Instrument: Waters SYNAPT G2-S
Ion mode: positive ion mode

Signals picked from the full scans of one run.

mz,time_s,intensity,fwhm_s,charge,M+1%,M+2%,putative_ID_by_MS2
159.054,376,2.1e3,24,-,-,-,
131.034,376,1.9e3,17,-,-,-,
408.982,376,1.8e3,24,-,-,-,
205.041,376,1.6e3,36,-,-,-,
141.013,376,1.5e3,24,-,-,-,
310.077,381,1.7e6,12,-,-,-,
251.028,381,3.5e4,17,-,-,-,
358.116,381,3.0e4,20,1,23,-,
364.975,381,2.8e4,17,-,-,-,
121.053,381,9.0e3,17,-,-,-,
288.044,381,8.1e3,20,-,-,-,
149.037,381,7.9e3,20,-,-,-,
271.097,381,7.3e3,17,-,-,-,
165.025,381,6.1e3,17,-,-,-,
198.943,381,4.6e3,24,-,-,-,
144.045,381,2.4e3,24,-,-,-,
277.033,381,1.7e3,20,-,-,-,
279.046,381,1.6e3,20,-,-,-,
511.048,381,1.4e3,20,-,-,-,
233.024,381,1.3e3,20,-,-,-,
300.097,384,8.7e4,13,1,17,-,
241.047,384,5.5e3,17,-,-,-,
123.068,384,2.5e3,20,-,-,-,
200.975,384,2.4e3,20,-,-,-,
344.108,389,7.7e3,24,-,-,-,
232.905,389,3.5e3,24,-,-,-,
172.908,389,3.2e3,24,-,-,-,
388.966,389,2.4e3,20,-,-,-,
247.072,389,1.7e3,20,-,-,-,
332.931,393,2.3e3,24,-,-,-,
139.933,393,2.2e3,24,-,-,-,
453.030,393,1.4e3,24,-,-,-,
121.101,405,2.1e3,12,-,-,-,
451.192,405,1.5e3,12,-,-,-,
131.086,405,1.4e3,17,-,-,-,
358.258,410,2.4e5,13,-,-,-,
567.203,410,1.1e4,17,-,-,-,
161.132,410,1.0e4,13,-,-,-,
337.251,410,5.1e3,40,-,-,-,
391.136,410,4.1e3,20,-,-,-,
357.278,410,3.4e3,20,-,-,-,
319.190,410,3.3e3,32,-,-,-,
219.174,410,3.2e3,20,-,-,-,
439.192,410,2.2e3,24,-,-,-,
430.293,410,1.8e3,17,-,-,-,
441.208,413,7.9e3,17,-,-,-,
159.117,413,6.6e3,17,-,-,-,
485.234,413,3.8e3,12,-,-,-,
283.241,413,3.6e3,20,-,-,-,
205.122,413,2.1e3,17,-,-,-,
265.178,413,1.6e3,20,-,-,-,
209.117,418,5.6e4,12,-,-,-,C12H17O3+
261.109,418,8.8e3,15,-,-,-,
251.127,418,8.8e3,15,-,-,-,
340.248,418,2.9e3,17,-,-,-,
255.211,421,2.8e4,20,-,-,-,
328.247,421,2.0e4,17,1,17,-,
437.213,421,1.5e4,20,1,24,-,
203.179,421,3.9e3,20,-,-,-,
215.179,421,2.7e3,37,-,-,-,
413.178,421,1.9e3,20,-,-,-,
199.147,421,1.7e3,28,-,-,-,
145.101,421,1.7e3,25,-,-,-,
125.986,421,1.4e3,65,-,-,-,
173.132,421,1.3e3,37,-,-,-,
511.248,425,1.9e3,37,-,-,-,
405.151,430,3.3e5,17,1,18,3,
161.132,430,1.0e5,17,1,11,-,
421.123,430,2.3e4,17,-,-,-,
211.062,430,1.6e4,13,2,18,-,
119.085,430,5.7e3,17,-,-,-,
207.138,430,5.3e3,17,-,-,-,
439.088,430,3.1e3,17,-,-,-,
172.976,430,2.0e3,40,-,-,-,
105.070,430,1.9e3,17,-,-,-,
199.021,430,1.8e3,33,-,-,-,
118.086,430,1.7e3,123,-,-,-,
203.143,430,1.7e3,33,-,-,-,
355.262,433,1.7e4,20,-,-,-,
279.232,433,1.3e3,17,-,-,-,
427.133,438,1.9e3,25,-,-,-,
386.289,438,1.5e3,12,-,-,-,
240.232,441,2.2e4,20,-,-,-,
271.188,441,5.2e3,12,-,-,-,
357.278,441,4.1e3,20,1,32,-,
288.289,450,1.9e4,12,-,-,-,
209.117,458,3.6e4,24,-,-,-,
251.127,458,3.4e3,31,-,-,-,
316.320,466,4.8e3,16,-,-,-,
350.253,466,1.3e3,28,1,29,-,
268.263,474,5.8e3,32,-,-,-,
141.983,474,2.3e3,116,-,-,-,
307.188,481,1.7e3,11,-,-,-,
115.964,485,2.7e3,111,-,-,-,
359.239,489,2.6e4,11,-,-,-,
241.177,493,5.9e3,21,-,-,-,
332.330,497,4.2e3,20,-,-,-,
124.964,497,1.9e3,106,-,-,-,
139.988,502,6.3e3,115,1,9,-,
133.063,502,1.3e3,134,-,-,-,
100.957,505,3.5e3,115,-,-,-,
235.169,508,2.9e3,15,-,-,-,
365.135,516,1.2e4,16,-,-,-,
335.125,521,1.4e4,13,-,-,-,
313.234,521,7.5e3,21,-,-,-,
149.024,521,1.4e3,28,-,-,-,
299.161,521,1.3e3,21,-,-,-,
571.319,525,2.5e3,20,-,-,-,
522.303,525,2.4e3,12,-,-,-,
639.378,529,8.1e3,20,-,-,-,
617.366,529,4.0e3,12,-,-,-,
301.141,529,3.6e3,15,-,-,-,
705.920,529,2.4e3,15,-,-,-,
537.302,533,2.5e3,28,-,-,-,
595.351,533,2.4e3,20,-,-,-,
581.326,533,2.3e3,16,-,-,-,
485.289,536,5.2e3,15,-,-,-,
728.461,541,1.7e3,12,-,-,-,
551.354,544,2.2e3,13,-,-,-,
341.266,561,2.2e4,16,1,17,-,
385.292,561,1.7e4,24,-,-,-,
297.240,561,7.4e3,20,1,16,-,
357.240,561,1.8e3,20,-,-,-,
312.257,569,1.4e3,28,-,-,-,
311.255,572,9.3e3,16,1,18,-,
355.281,572,4.7e3,16,1,20,-,
399.306,577,1.8e3,16,-,-,-,
443.332,577,1.5e3,16,-,-,-,
170.096,580,2.4e3,277,-,-,-,C12H12N+
325.271,588,2.6e3,16,-,-,-,
550.626,592,4.6e3,15,-,-,-,
369.296,597,3.6e3,15,1,27,-,
413.323,597,1.6e3,15,-,-,-,
173.078,604,1.9e3,264,-,-,-,
217.104,631,1.9e3,319,-,-,-,
313.077,631,1.3e3,268,-,-,-,
429.238,635,4.3e3,20,-,-,-,
413.264,635,2.8e3,20,-,-,-,
393.296,638,1.9e3,20,-,-,-,
311.080,659,1.9e4,313,1,16,2,C12H15N4O4S+
242.925,659,1.3e3,146,-,-,-,
209.153,682,1.3e3,252,-,-,-,
684.200,698,2.7e3,16,1,46,36,
610.181,701,4.9e3,15,1,51,-,
229.141,734,1.6e4,288,-,-,-,
258.899,790,1.4e3,20,-,-,-,
102.128,790,1.4e3,21,-,-,-,
242.925,793,3.0e3,16,-,-,-,
144.982,793,2.0e3,28,-,-,-,
378.899,793,2.0e3,16,-,-,-,
446.887,793,1.5e3,16,-,-,-,
230.144,798,4.2e3,170,-,-,-,
226.951,798,3.3e3,16,-,-,-,
103.955,798,2.6e3,36,-,-,-,
430.912,798,1.6e3,16,-,-,-,
362.925,798,1.5e3,16,-,-,-,
158.964,798,1.4e3,24,-,-,-,
124.087,801,1.1e4,16,-,-,-,
118.086,801,6.4e3,20,-,-,-,
125.082,801,1.8e3,33,-,-,-,
105.954,801,1.7e3,25,-,-,-,
139.988,805,5.5e4,23,1,4,35,
115.964,805,1.7e4,12,-,-,-,
125.986,805,1.1e4,20,-,-,-,
117.959,805,6.3e3,12,-,-,-,
182.962,805,4.4e3,12,-,-,-,
100.510,805,4.3e3,12,-,-,-,
137.964,805,3.8e3,16,-,-,-,
143.981,805,3.1e3,12,-,-,-,
133.975,805,2.1e3,12,-,-,-,
138.972,805,1.8e3,16,-,-,-,
145.954,805,1.6e3,12,-,-,-,
101.958,805,1.5e3,12,-,-,-,
131.930,809,3.2e3,13,-,-,-,
133.929,809,2.5e3,16,-,-,-,
241.884,809,1.4e3,21,-,-,-,
113.964,818,1.8e4,36,-,-,-,
141.958,818,6.8e3,41,-,-,-,
137.987,821,1.9e4,32,1,8,-,
142.966,821,5.0e3,36,1,10,-,
190.933,821,4.6e3,52,-,-,-,
114.971,821,2.5e3,52,-,-,-,
126.971,826,6.9e3,36,1,8,-,
172.977,826,3.4e3,32,-,-,-,
131.950,826,2.8e3,36,-,-,-,
158.961,826,2.6e3,52,-,-,-,
191.940,826,2.0e3,44,-,-,-,
262.857,826,1.8e3,32,-,-,-,
208.943,826,1.6e3,44,-,-,-,
159.957,829,4.4e3,52,-,-,-,
112.956,829,2.3e3,44,-,-,-,
124.956,829,1.8e3,28,-,-,-,
192.949,829,1.8e3,60,-,-,-,
101.940,829,1.6e3,47,-,-,-,
117.935,832,2.3e3,44,-,-,-,
130.966,837,2.2e3,47,-,-,-,
